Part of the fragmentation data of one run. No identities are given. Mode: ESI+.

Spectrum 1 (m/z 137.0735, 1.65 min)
91.054   18.95
92.058   100.00

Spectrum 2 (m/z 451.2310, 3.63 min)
81.070   12.15
84.081   6.35
121.102   6.88
126.092   6.60
127.032   10.50
128.041   9.41
135.117   5.60
145.101   7.04
256.214   13.70
451.227   100.00

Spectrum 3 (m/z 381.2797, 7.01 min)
81.070   12.60
95.086   8.34
107.086   9.99
109.101   12.76
119.086   10.58
131.086   8.91
133.101   9.11
145.102   10.35
145.133   13.00
381.280   100.00

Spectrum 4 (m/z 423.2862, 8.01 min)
81.070   12.04
95.085   12.28
121.101   11.21
133.101   7.40
147.117   8.03
149.132   7.11
161.133   8.50
201.164   7.53
215.179   7.03
423.284   100.00

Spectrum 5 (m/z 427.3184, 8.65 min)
67.055   6.05
81.070   10.78
86.945   6.19
95.086   10.83
109.101   7.15
147.118   6.20
165.091   19.37
203.107   7.60
390.832   8.27
427.316   100.00

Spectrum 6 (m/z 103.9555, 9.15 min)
58.066   13.67
60.081   6.83
62.930   100.00

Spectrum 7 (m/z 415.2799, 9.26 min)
104.993   20.69
119.086   100.00
125.118   4.40
415.280   13.78

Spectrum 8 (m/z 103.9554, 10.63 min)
51.727   4.78
60.720   4.40
62.929   100.00
65.116   4.74
66.137   5.77
93.179   5.80

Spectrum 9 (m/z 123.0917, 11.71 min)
83.061   5.95
123.092   100.00

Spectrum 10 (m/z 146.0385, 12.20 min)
64.928   10.83
97.008   18.97
118.065   24.21
118.967   19.93
121.966   23.73
122.019   100.00
122.971   18.40
123.023   73.54
123.964   68.41
124.015   47.68

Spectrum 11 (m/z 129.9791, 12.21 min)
70.942   8.39
77.999   9.69
87.004   100.00
88.953   15.21
96.009   8.20
97.008   36.25
107.950   6.54
113.964   25.44
120.024   9.63
125.961   8.46

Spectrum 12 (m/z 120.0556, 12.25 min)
70.942   9.24
78.931   20.88
78.997   13.06
88.952   9.26
96.941   17.79
97.008   81.87
102.013   5.33
103.054   4.57
114.971   5.20
120.056   100.00

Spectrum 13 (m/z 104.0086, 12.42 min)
58.066   9.65
60.987   6.54
62.929   6.84
78.997   15.81
97.008   100.00
99.003   7.04

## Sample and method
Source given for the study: environmental samples
Instrument: Q Exactive
Study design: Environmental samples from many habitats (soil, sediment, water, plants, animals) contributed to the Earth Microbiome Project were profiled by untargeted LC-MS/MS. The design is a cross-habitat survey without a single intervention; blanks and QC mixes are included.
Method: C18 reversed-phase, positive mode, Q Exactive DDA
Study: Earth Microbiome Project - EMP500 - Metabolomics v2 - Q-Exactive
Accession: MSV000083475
